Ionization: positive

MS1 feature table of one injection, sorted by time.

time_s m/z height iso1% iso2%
361 77.040 2.8e3 - -
361 518.287 3.0e3 - -
361 321.624 2.2e4 34 -
361 520.752 1.5e4 - -
361 459.355 1.5e4 - -
361 621.282 1.2e4 25 -
361 539.313 1.0e4 62 -
361 558.292 8.6e3 - -
361 628.293 8.3e3 30 -
361 483.247 6.3e3 - -
361 588.313 6.3e3 39 -
361 330.119 5.6e3 20 -
361 551.312 5.4e3 55 -
361 627.292 5.0e3 - -
361 319.195 4.8e3 - -
361 333.623 4.4e3 30 -
361 279.821 4.1e3 - -
361 288.635 3.8e3 - -
361 619.258 3.7e3 34 -
361 281.645 3.4e3 - -
361 386.328 3.3e3 39 -
361 643.267 3.0e3 28 -
361 626.275 2.8e3 - -
361 338.111 2.7e3 28 -
362 271.660 1.6e4 42 -
362 313.634 7.8e3 45 -
362 330.614 3.3e3 34 -
362 327.076 4.3e3 22 -
362 457.401 1.9e4 23 -
362 448.339 2.7e3 - -
363 436.283 4.0e3 - -
363 448.344 3.2e3 - -
363 546.352 9.7e3 27 -
363 296.295 3.0e3 - -
364 354.286 3.1e3 - -
364 266.284 1.4e4 19 -
364 282.907 4.0e3 - -
364 530.288 2.7e3 - -
364 247.894 2.6e3 - -
365 219.899 3.8e3 - -
365 472.342 2.1e4 30 5
365 126.989 4.4e3 - -
365 261.110 3.0e3 - -
366 231.907 5.2e3 - -
366 468.364 3.8e3 31 -
367 466.292 5.9e3 30 -
367 282.903 4.5e3 - -
367 217.104 3.8e3 - -
367 247.891 3.0e3 - -
367 301.075 3.6e3 - -
367 125.086 3.0e3 - -
368 330.336 1.4e4 20 -
368 235.169 1.4e4 - -
368 386.327 1.3e4 25 -
368 475.411 4.2e3 30 -
368 508.340 2.3e4 - -
368 528.306 6.0e3 26 -
369 438.298 5.7e3 23 -
369 273.646 5.1e3 - -
369 492.240 4.1e3 - -
369 479.261 3.5e3 - -
369 246.623 6.2e3 23 -
369 476.272 5.5e3 23 -
369 570.353 2.3e4 27 -
369 424.553 4.6e3 - -
369 506.359 3.2e3 28 -
370 546.354 6.8e3 27 -
370 304.655 5.4e3 46 -
370 480.343 1.3e4 24 -
370 279.233 1.0e4 - -
370 564.309 3.8e3 39 -
370 457.203 3.1e3 - -
370 496.567 2.3e4 - -
370 184.073 1.2e4 - -
370 240.099 5.6e3 - -
370 564.315 4.8e3 31 -
370 301.634 4.3e3 42 -
370 268.656 4.3e3 - -
370 534.293 4.0e3 24 -
370 515.272 4.0e3 30 -
370 250.627 2.7e3 - -
371 309.625 1.2e4 30 -
371 597.282 8.0e3 30 -
371 276.654 5.7e3 26 -
371 478.328 5.2e3 29 -
371 336.221 4.2e3 - -
371 318.621 2.6e3 - -
372 495.342 3.2e3 57 -
372 370.354 1.2e4 - -
372 149.082 3.0e3 - -
373 473.327 4.3e3 49 -
373 928.619 3.2e3 46 -
373 480.308 1.9e4 - -
373 451.313 4.6e3 49 -
373 502.288 3.2e3 - -
373 884.590 7.9e3 41 -
373 259.631 4.2e3 - -
373 229.139 3.2e3 - -
374 272.936 8.5e3 - -
374 125.087 3.3e3 - -
374 474.357 1.2e4 32 -
374 845.523 3.1e3 45 -
374 261.110 2.6e3 - -
374 840.566 1.9e4 39 11
374 184.003 1.0e4 - -
374 236.999 2.7e3 - -
375 504.308 1.4e4 25 -
375 303.231 6.2e3 19 -
375 548.297 5.3e3 25 -
375 801.493 8.3e3 44 11
375 165.988 4.0e3 - -
375 125.083 3.2e3 - -
375 247.891 2.7e3 - -
375 332.331 3.8e3 - -
375 412.343 3.7e3 - -
375 133.061 2.6e3 - -
376 757.469 2.3e4 37 -
376 292.655 1.5e4 31 -
376 611.250 4.7e3 - -
376 600.351 4.2e3 31 -
376 630.306 3.6e3 - -
376 773.443 3.5e3 29 -
376 735.491 2.9e3 - -
376 253.235 2.8e3 - -
376 239.665 6.2e3 - -
376 297.260 3.5e3 - -
377 255.631 1.2e4 - -
377 568.337 1.0e4 28 -
377 336.310 1.0e4 19 -
377 288.600 6.1e3 - -
377 510.211 4.7e3 46 -
377 375.204 4.2e3 - -
377 316.233 4.0e3 - -
377 622.194 3.3e3 - -
377 274.602 3.1e3 - -
377 595.283 3.0e3 - -
377 306.128 2.7e3 - -
377 538.243 1.3e4 33 -
377 151.096 8.0e3 - -
377 282.277 6.9e3 24 -
377 329.208 6.9e3 20 -
377 708.760 6.5e3 - -
377 691.461 6.3e3 - -
377 555.235 6.0e3 - -
377 433.231 5.9e3 - -
377 729.412 5.6e3 37 -
377 560.225 4.4e3 - -
377 265.596 3.9e3 - -
377 561.144 3.4e3 - -
377 352.305 3.2e3 - -
377 492.741 2.7e3 - -
377 553.212 2.7e3 - -
377 473.266 1.1e4 50 -
377 490.223 9.4e3 24 -
377 454.679 8.4e3 - -
377 282.281 6.8e3 24 -
377 729.419 5.4e3 39 -
377 472.214 5.3e3 - -
377 945.526 4.6e3 52 -
377 380.336 3.7e3 - -
377 258.130 3.3e3 - -
378 279.092 8.9e3 - -
378 259.147 5.5e3 - -
378 256.132 2.7e3 - -
378 664.725 1.3e4 - -
378 513.262 1.2e4 42 -
378 647.436 9.6e3 36 -
378 685.390 8.0e3 29 -
378 505.277 5.4e3 45 -
378 343.196 3.6e3 39 -
378 472.770 3.4e3 - -
378 463.761 3.1e3 - -
378 987.567 1.4e4 45 10
378 486.299 7.5e3 67 -
378 619.261 5.2e3 - -
378 752.946 3.8e3 - -
378 474.750 2.6e3 - -
378 792.426 2.6e3 - -
379 259.658 1.1e4 22 -
379 318.620 1.0e4 - -
379 177.957 9.5e3 - -
379 318.118 9.2e3 - -
379 586.304 8.2e3 - -
379 374.188 6.9e3 39 -
379 482.736 6.6e3 40 -
379 326.111 6.1e3 37 -
379 277.669 5.6e3 34 -
379 291.618 3.2e3 - -
379 295.642 2.7e3 - -
379 496.973 2.1e4 - -
379 765.979 2.0e4 96 -
379 524.298 1.9e4 36 -
379 184.073 1.9e4 - -
379 301.633 1.8e4 40 -
379 356.527 1.6e4 55 -
379 599.439 1.5e4 27 -
379 289.177 1.5e4 41 -
379 557.797 1.2e4 44 -
379 598.276 1.2e4 22 -
379 498.087 1.1e4 - -
379 269.643 1.1e4 - -
379 797.478 1.1e4 86 -
379 267.943 1.1e4 - -
379 602.273 8.9e3 - -
379 805.466 8.6e3 75 -
379 534.790 8.5e3 28 -
379 522.795 8.1e3 20 -
379 754.989 7.6e3 89 -
379 502.003 7.1e3 - -
379 515.545 6.5e3 - -
379 997.677 6.1e3 50 -
379 557.288 6.1e3 - -
379 524.801 5.6e3 49 -
379 665.259 5.4e3 35 -
379 564.772 5.3e3 - -
379 351.201 5.2e3 63 -
379 342.336 5.1e3 - -
379 517.311 4.9e3 - -
379 788.983 4.9e3 111 -
379 543.273 4.8e3 63 -
379 327.121 3.4e3 - -
379 533.786 3.3e3 - -
379 290.176 3.3e3 - -
379 304.608 3.3e3 - -
379 298.145 3.2e3 - -
379 159.947 3.0e3 - -
379 311.620 3.0e3 - -
379 148.532 2.8e3 - -
379 648.268 2.7e3 50 -
379 390.335 2.7e3 - -
379 280.174 2.0e4 - -
379 620.690 1.8e4 - -
379 603.409 1.4e4 - -
379 595.259 1.2e4 29 -
379 318.614 9.7e3 33 -
379 565.783 8.4e3 17 -
379 258.643 7.3e3 - -
379 527.300 6.4e3 - -
379 475.215 6.2e3 - -
379 664.244 5.3e3 - -
379 566.292 4.5e3 - -
379 319.607 3.9e3 35 -
379 570.265 3.9e3 - -
379 321.182 3.9e3 40 -
379 296.623 3.5e3 - -
379 485.777 3.1e3 - -
379 552.265 2.9e3 - -
380 641.367 9.4e3 35 17
380 240.099 3.9e3 - -
380 567.263 3.6e3 - -
380 681.234 3.1e3 - -
380 587.314 2.7e3 - -
380 618.247 7.4e3 - -
380 559.382 2.0e4 - -
380 528.320 1.0e4 49 -
380 337.274 5.3e3 24 -
380 165.992 3.7e3 - -
381 366.336 1.8e4 22 -
381 604.435 5.1e3 29 -
381 299.170 4.4e3 28 -
381 560.408 7.7e3 29 -
381 322.631 4.0e3 42 -
381 553.312 1.3e4 24 14
381 606.308 6.4e3 37 -
381 272.666 3.4e3 - -
381 547.236 2.7e3 - -
382 509.287 1.1e4 29 -
382 365.135 1.1e4 24 -
382 516.379 9.9e3 - -
382 233.190 3.5e3 - -
382 399.250 1.4e4 - -
382 488.583 1.1e4 - -
382 256.954 3.2e3 - -
382 493.540 3.1e3 - -
382 517.390 2.9e3 - -
382 359.206 2.9e3 - -
383 472.359 1.4e4 27 -
383 184.003 9.1e3 - -
383 465.259 8.2e3 24 -
383 449.506 4.8e3 - -
383 231.907 4.6e3 - -
383 273.917 3.0e3 - -
383 255.945 1.4e4 - -
383 271.154 9.8e3 - -
383 384.289 6.4e3 - -
383 356.279 6.1e3 - -
383 315.180 5.4e3 - -
383 437.199 5.1e3 - -
383 377.208 4.3e3 21 -
383 227.127 3.5e3 - -
383 121.064 2.8e3 - -
383 317.210 2.2e4 18 -
383 428.334 1.2e4 24 -
383 405.467 7.7e3 - -
383 344.877 2.7e3 - -
384 282.903 3.7e3 - -
384 277.216 3.3e3 - -
384 257.975 2.9e3 - -
384 290.945 2.8e3 - -
384 435.308 7.3e3 54 -
384 327.250 3.8e3 23 -
384 257.979 2.7e3 - -
385 400.701 5.1e3 - -
385 341.268 2.7e3 - -
385 408.293 2.2e4 26 8
385 430.276 1.1e4 24 -
385 470.215 3.9e3 - -
386 316.230 6.4e3 - -
386 125.087 3.5e3 - -
386 423.327 3.3e3 - -
386 603.231 2.6e3 - -
386 301.609 8.1e3 29 -
386 581.249 4.9e3 27 -
386 586.241 4.7e3 - -
386 564.262 4.0e3 51 -
386 587.161 3.7e3 - -
386 287.609 3.6e3 - -
386 648.215 3.0e3 46 -
387 260.133 2.0e4 - -
387 480.705 1.5e4 - -
387 498.230 1.2e4 - -
387 279.096 1.0e4 - -
387 536.229 7.8e3 - -
387 308.295 7.3e3 17 -
387 278.604 6.7e3 - -
387 268.636 4.6e3 - -
387 252.149 3.7e3 - -
387 548.286 2.6e3 39 -
387 459.247 9.3e3 - -
387 538.224 3.8e3 - -
387 419.253 3.6e3 - -
387 293.622 2.7e3 - -
387 539.783 2.6e3 - -
387 435.217 6.2e3 - -
388 314.642 6.6e3 48 -
388 105.110 3.8e3 - -
388 780.551 3.6e3 43 -
388 512.317 3.4e3 73 -
388 240.137 3.1e3 - -
388 470.384 8.4e3 - -
388 273.166 7.9e3 47 -
388 331.622 4.0e3 - -
388 331.126 3.7e3 - -
388 621.277 2.9e3 - -
388 272.666 2.0e4 39 -
388 528.363 1.7e4 22 -
388 623.298 1.2e4 27 -
388 289.658 9.9e3 31 -
388 955.543 9.7e3 48 21
388 497.248 8.7e3 43 -
388 544.760 7.7e3 - -
388 590.330 7.0e3 - -
388 184.072 6.4e3 - -
388 644.264 5.8e3 64 25
388 524.007 5.7e3 - -
388 475.411 5.0e3 - -
388 645.281 3.7e3 40 -
388 612.320 3.5e3 - -
388 602.294 2.9e3 - -
389 322.631 1.8e4 32 -
389 420.286 1.3e4 - -
389 997.584 1.1e4 47 19
389 491.310 9.1e3 61 -
389 510.287 6.6e3 47 -
389 518.775 6.1e3 - -
389 177.957 5.8e3 - -
389 717.943 5.2e3 73 -
389 451.212 4.8e3 - -
389 736.918 4.4e3 81 -
389 282.652 4.2e3 - -
389 552.320 3.5e3 60 -
389 395.257 3.3e3 - -
389 477.777 2.9e3 - -
389 628.292 2.8e3 - -
389 913.533 1.6e4 43 17
389 284.296 1.6e4 - -
389 474.228 1.5e4 - -
389 506.277 1.3e4 42 -
389 417.236 1.3e4 21 -
389 494.220 9.2e3 39 45
389 364.259 7.0e3 - -
389 476.746 6.4e3 - -
389 251.149 6.1e3 - -
389 508.285 5.9e3 36 -
389 230.638 5.4e3 50 -
389 521.329 5.2e3 50 -
389 468.256 4.8e3 53 -
389 562.244 4.5e3 - -
389 875.584 4.1e3 43 -
389 290.639 3.8e3 36 -
389 449.784 3.1e3 - -
389 870.490 2.9e3 45 -
389 897.557 2.7e3 - -
389 694.890 2.7e3 71 -
389 528.257 2.6e3 - -
389 439.940 2.6e3 - -
389 539.241 1.1e4 22 -
389 725.555 1.1e4 39 -
389 257.601 1.0e4 - -
389 247.630 7.2e3 24 -
